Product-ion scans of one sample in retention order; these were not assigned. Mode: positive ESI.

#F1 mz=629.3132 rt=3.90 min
Large [> 15 %] at m/z 627.316 629.315.
Small [≤ 15 %] at m/z 163.075 187.144 209.076 213.105 267.158 285.131 323.141 329.157 341.158 357.148 369.144 385.188.

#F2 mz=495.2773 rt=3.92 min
Large [> 15 %] at m/z 495.276.
Small [≤ 15 %] at m/z 137.096 195.099 209.076 237.109 251.088 251.126 253.141 267.117 267.158 279.121 281.094 309.137 311.143.

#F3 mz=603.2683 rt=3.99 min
Large [> 15 %] at m/z 227.059 245.070 263.080 415.163 416.168.
Small [≤ 15 %] at m/z 209.078 228.061 246.074 264.085 281.094 283.112 329.157 417.168 433.175.

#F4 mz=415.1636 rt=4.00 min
Large [> 15 %] at m/z 209.048 227.059 245.070 263.079.
Small [≤ 15 %] at m/z 123.041 137.055 181.083 189.041 209.075 228.063 233.076 246.073 267.120 415.162.

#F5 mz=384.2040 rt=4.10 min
Large [> 15 %] at m/z 123.043 123.081 153.092 209.080 255.115 384.202.
Small [≤ 15 %] at m/z 109.066 134.095 161.092 223.089 225.040 237.109 239.090 253.098.

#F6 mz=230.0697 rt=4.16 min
Large [> 15 %] at m/z 105.034 149.060 160.991 179.001 197.012 215.023.
Small [≤ 15 %] at m/z 77.038 95.050 106.038 145.017 147.983 150.062 163.027 165.994.

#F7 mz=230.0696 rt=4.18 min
Large [> 15 %] at m/z 105.033 149.060 160.992 179.002 197.013 215.021.
Small [≤ 15 %] at m/z 77.039 95.050 106.037 119.000 133.100 139.008 147.982 161.993.

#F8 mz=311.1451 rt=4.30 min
Large [> 15 %] at m/z 108.044 156.011 156.077.
Small [≤ 15 %] at m/z 92.049 127.050 141.053 154.061 155.069 157.080 173.058 218.023 230.080 245.103 246.106.

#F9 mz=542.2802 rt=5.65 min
Large [> 15 %] at m/z 123.039 162.109 209.072.
Small [≤ 15 %] at m/z 123.081 163.111 197.074 223.091 237.101 255.118 267.113 295.111 295.145 381.175 483.205.

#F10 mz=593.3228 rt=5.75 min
Large [> 15 %] at m/z 180.099 303.165.
Small [≤ 15 %] at m/z 123.040 123.079 124.075 181.102 195.094 197.074 255.117 304.169 343.159 344.167 468.243 591.284.

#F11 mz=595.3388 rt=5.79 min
Large [> 15 %] at m/z 180.099 303.165.
Small [≤ 15 %] at m/z 97.063 124.075 181.102 291.155 304.168 305.179 306.182 343.164 345.172 468.241 470.258 471.260.

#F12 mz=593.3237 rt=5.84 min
Large [> 15 %] at m/z 180.099 303.165.
Small [≤ 15 %] at m/z 124.073 181.103 255.117 304.167 305.181 323.139 343.160 344.167 345.173 468.241 470.257 591.287.

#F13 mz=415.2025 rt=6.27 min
Large [> 15 %] at m/z 107.084 119.084 135.078 209.075.
Small [≤ 15 %] at m/z 99.044 120.089 123.040 123.078 139.072 179.066 183.059 197.077 255.115 413.287.

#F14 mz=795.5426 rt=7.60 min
Large [> 15 %] at m/z 795.543.
Small [≤ 15 %] at m/z 123.041 137.054 157.016 181.083 183.064 195.099 197.078 209.076 253.102 267.121 381.181 403.188 439.226.

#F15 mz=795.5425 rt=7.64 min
Large [> 15 %] at m/z 795.542.
Small [≤ 15 %] at m/z 123.041 137.059 181.084 197.075 209.076 211.093 223.094 237.107 283.115 295.149 369.192 459.219 793.397.

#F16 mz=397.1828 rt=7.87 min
Large [> 15 %] at m/z 309.280 310.282.
Small [≤ 15 %] at m/z 97.101 109.100 121.063 123.041 123.080 135.116 137.059 137.098 163.071 209.080 267.119 395.205.

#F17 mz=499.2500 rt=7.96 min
Large [> 15 %] at m/z 99.044 123.041 123.082 137.056 179.106 181.084 195.103 209.078 223.094 237.109 253.105 255.117 267.121 499.256.

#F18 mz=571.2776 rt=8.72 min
Large [> 15 %] at m/z 123.043 123.080 137.057 181.084 183.064 197.079 209.078 223.095 237.110 255.123 267.120 295.153 309.168 329.158.

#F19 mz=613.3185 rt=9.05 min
Large [> 15 %] at m/z 123.042 137.057 181.086 183.064 193.085 197.079 209.079 237.111 253.142 255.123 311.149 323.150 329.161 341.159.

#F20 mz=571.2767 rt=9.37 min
Large [> 15 %] at m/z 123.042 137.059 181.085 195.101 197.079 209.080 223.097 237.112 255.121 267.122 311.152 313.164 325.165 329.158.

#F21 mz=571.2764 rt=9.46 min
Large [> 15 %] at m/z 123.042 137.058 177.089 181.085 193.085 195.100 197.080 209.079 237.113 255.122 267.121 295.154 325.162 329.159.

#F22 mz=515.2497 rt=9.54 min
Large [> 15 %] at m/z 123.042 123.082 137.057 179.106 181.084 195.099 197.080 209.080 211.094 237.109 255.122 256.265 267.120 269.138.

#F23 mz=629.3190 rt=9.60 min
Large [> 15 %] at m/z 123.043 137.058 181.085 193.085 197.081 209.080 237.113 255.122 295.153 311.149 323.149 325.164 329.158 341.159.

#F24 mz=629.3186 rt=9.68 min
Large [> 15 %] at m/z 123.041 137.058 181.085 183.065 195.099 197.079 209.080 237.111 255.120 267.122 295.155 323.151 327.141 329.159.

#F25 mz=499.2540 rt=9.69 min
Large [> 15 %] at m/z 123.043 123.081 137.059 177.089 181.085 195.099 197.080 209.080 237.111 251.129 253.105 255.121 295.152 499.250.

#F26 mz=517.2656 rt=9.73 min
Large [> 15 %] at m/z 97.066 123.042 123.081 137.057 181.085 183.062 195.099 197.081 209.080 255.121 515.280 515.446.
Small [≤ 15 %] at m/z 151.074 223.096.

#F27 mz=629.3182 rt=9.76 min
Large [> 15 %] at m/z 123.042 123.080 137.059 181.085 197.079 209.079 223.096 237.110 255.121 311.151 313.164 325.162 329.159 341.162.

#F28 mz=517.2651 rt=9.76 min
Large [> 15 %] at m/z 123.042 123.082 137.058 179.069 181.085 195.099 197.079 223.093 237.114 255.122 267.120 515.380 515.446 517.266.

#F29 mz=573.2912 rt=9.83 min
Large [> 15 %] at m/z 123.042 123.081 137.057 179.069 181.084 183.064 195.100 197.079 209.079 237.112 255.122 313.163 329.158 571.472.

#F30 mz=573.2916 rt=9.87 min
Large [> 15 %] at m/z 123.042 123.081 137.058 181.084 193.083 195.099 197.079 237.112 255.121 311.149 313.161 329.158 571.311 571.471.

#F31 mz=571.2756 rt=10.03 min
Large [> 15 %] at m/z 123.042 137.058 177.089 181.085 195.100 197.080 209.079 237.111 255.122 267.120 295.154 313.163 327.143 329.161.

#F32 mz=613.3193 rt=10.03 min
Large [> 15 %] at m/z 123.043 137.058 181.083 195.100 197.078 209.080 237.110 255.120 295.152 309.131 311.149 323.148 329.156 341.159.

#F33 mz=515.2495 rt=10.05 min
Large [> 15 %] at m/z 123.041 123.082 137.058 181.084 183.064 193.086 195.102 197.079 209.079 237.111 253.143 255.123 267.121 513.270.

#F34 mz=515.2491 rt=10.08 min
Large [> 15 %] at m/z 123.042 123.081 137.057 181.085 183.063 195.100 197.080 209.079 237.110 251.129 255.121 267.121 295.153 513.268.

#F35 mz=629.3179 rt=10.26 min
Large [> 15 %] at m/z 123.043 123.081 137.058 181.085 193.084 195.101 197.078 209.079 255.122 267.123 323.148 325.163 329.158 341.158.

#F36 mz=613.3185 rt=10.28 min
Large [> 15 %] at m/z 123.042 137.058 181.084 195.101 197.079 209.079 237.111 255.120 295.153 309.134 311.147 323.145 329.159 341.159.

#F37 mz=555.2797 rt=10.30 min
Large [> 15 %] at m/z 123.042 123.080 137.058 181.084 193.084 195.100 197.079 209.079 235.131 237.111 251.127 267.121 295.155 552.640.

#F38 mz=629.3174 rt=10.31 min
Large [> 15 %] at m/z 123.042 123.081 137.058 181.084 197.079 237.110 255.120 267.122 311.145 313.162 323.146 325.165 329.158 627.533.

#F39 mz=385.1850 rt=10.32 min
Large [> 15 %] at m/z 97.066 121.063 123.043 123.080 125.021 137.058 179.068 181.085 183.063 197.080 209.079 237.111 253.104 255.120.

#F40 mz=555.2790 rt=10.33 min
Large [> 15 %] at m/z 123.042 123.081 137.057 181.085 193.084 195.099 197.079 209.080 223.095 237.110 295.153 311.147 552.637 555.282.

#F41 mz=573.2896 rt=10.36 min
Large [> 15 %] at m/z 123.043 123.081 137.058 181.084 195.100 197.078 209.079 237.110 255.122 311.146 313.165 329.160 571.312 571.472.

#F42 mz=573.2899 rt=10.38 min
Large [> 15 %] at m/z 123.042 123.080 137.058 181.084 195.100 197.079 211.096 237.109 255.122 295.154 313.163 329.157 571.312 571.472.

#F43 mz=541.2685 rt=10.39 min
Large [> 15 %] at m/z 123.043 123.082 137.059 179.070 181.085 195.100 209.080 237.110 255.122 282.282 283.283 293.138 295.153 539.280.

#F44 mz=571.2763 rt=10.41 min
Large [> 15 %] at m/z 123.042 137.058 181.084 195.099 197.079 209.078 223.095 237.112 255.121 267.122 295.153 313.163 325.163 329.158.

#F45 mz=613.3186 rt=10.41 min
Large [> 15 %] at m/z 123.042 123.082 137.058 181.083 195.100 197.079 209.079 237.109 255.123 313.163 323.149 329.157 341.158 369.192.

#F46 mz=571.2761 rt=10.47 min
Large [> 15 %] at m/z 123.042 123.081 124.087 137.058 181.084 193.083 195.099 197.080 209.079 211.096 237.112 255.123 295.152 329.158.

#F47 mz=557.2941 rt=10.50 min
Large [> 15 %] at m/z 123.042 123.081 181.084 193.084 195.098 197.079 209.079 223.095 237.111 251.126 255.120 267.123 295.152 555.288.

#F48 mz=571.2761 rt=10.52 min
Large [> 15 %] at m/z 123.042 123.081 137.057 179.106 181.085 195.100 197.081 209.079 237.110 253.105 255.121 295.152 325.164 329.159.

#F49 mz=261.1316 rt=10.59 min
Large [> 15 %] at m/z 259.115 261.132.
Small [≤ 15 %] at m/z 95.087 97.067 109.063 109.101 113.059 121.065 123.080 137.093 145.099 147.079 162.125 163.113.

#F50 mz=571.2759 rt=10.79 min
Large [> 15 %] at m/z 97.065 123.042 123.081 137.057 179.105 181.084 195.100 197.079 209.078 237.111 255.122 295.152 329.158 569.303.

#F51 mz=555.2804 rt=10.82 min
Large [> 15 %] at m/z 97.065 109.101 123.042 123.081 124.088 137.058 181.085 195.100 237.110 251.126 255.122 295.152 552.638 553.294.

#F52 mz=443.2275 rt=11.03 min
Large [> 15 %] at m/z 97.064 113.059 123.042 123.081 124.087 137.097 169.087 179.107 181.084 197.080 223.094 237.108 237.151 255.122.

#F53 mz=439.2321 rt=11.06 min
Large [> 15 %] at m/z 97.065 121.101 123.042 123.080 123.116 124.087 137.058 137.095 181.085 193.085 209.080 223.094 237.110 437.221.

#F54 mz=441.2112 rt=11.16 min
Large [> 15 %] at m/z 95.088 97.064 109.065 109.101 123.042 123.080 124.087 139.075 177.088 181.083 197.080 209.079 237.111 255.122.

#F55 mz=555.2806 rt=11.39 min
Large [> 15 %] at m/z 97.065 123.042 123.081 124.087 137.058 181.085 195.100 197.079 235.131 237.111 251.127 255.123 295.152 552.638.

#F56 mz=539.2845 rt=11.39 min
Large [> 15 %] at m/z 123.042 123.081 124.087 139.075 163.074 177.088 179.069 181.084 195.099 237.111 282.281 295.121 295.152 537.261.

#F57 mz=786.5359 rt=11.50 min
Large [> 15 %] at m/z 124.087 495.267 551.329 552.332 607.395 608.396 663.455 664.460.
Small [≤ 15 %] at m/z 122.097 123.042 125.090 181.085 439.206 496.272.

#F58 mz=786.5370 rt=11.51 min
Large [> 15 %] at m/z 124.087 495.269 551.331 552.334 607.395 608.398 663.455.
Small [≤ 15 %] at m/z 125.090 137.058 181.083 197.079 439.202 496.272 664.460.

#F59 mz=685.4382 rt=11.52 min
Large [> 15 %] at m/z 685.438.
Small [≤ 15 %] at m/z 123.041 123.079 124.087 137.058 181.085 183.064 209.079 237.110 255.121 329.158 381.191 385.186 683.597.

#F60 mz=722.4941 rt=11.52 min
Large [> 15 %] at m/z 439.206 495.268 496.271 551.330 552.334 607.394 608.396 663.457 664.461 685.438.
Small [≤ 15 %] at m/z 553.335 609.403 665.459 686.440.

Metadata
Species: Homo sapiens
Instrument: maXis
This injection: method: C18 RP-UHPLC, positive ESI, Bruker maXis Impact HD; extract: 90% ethanol, resuspended in 50% methanol; material: feces (swab extract)
Data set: feeding study
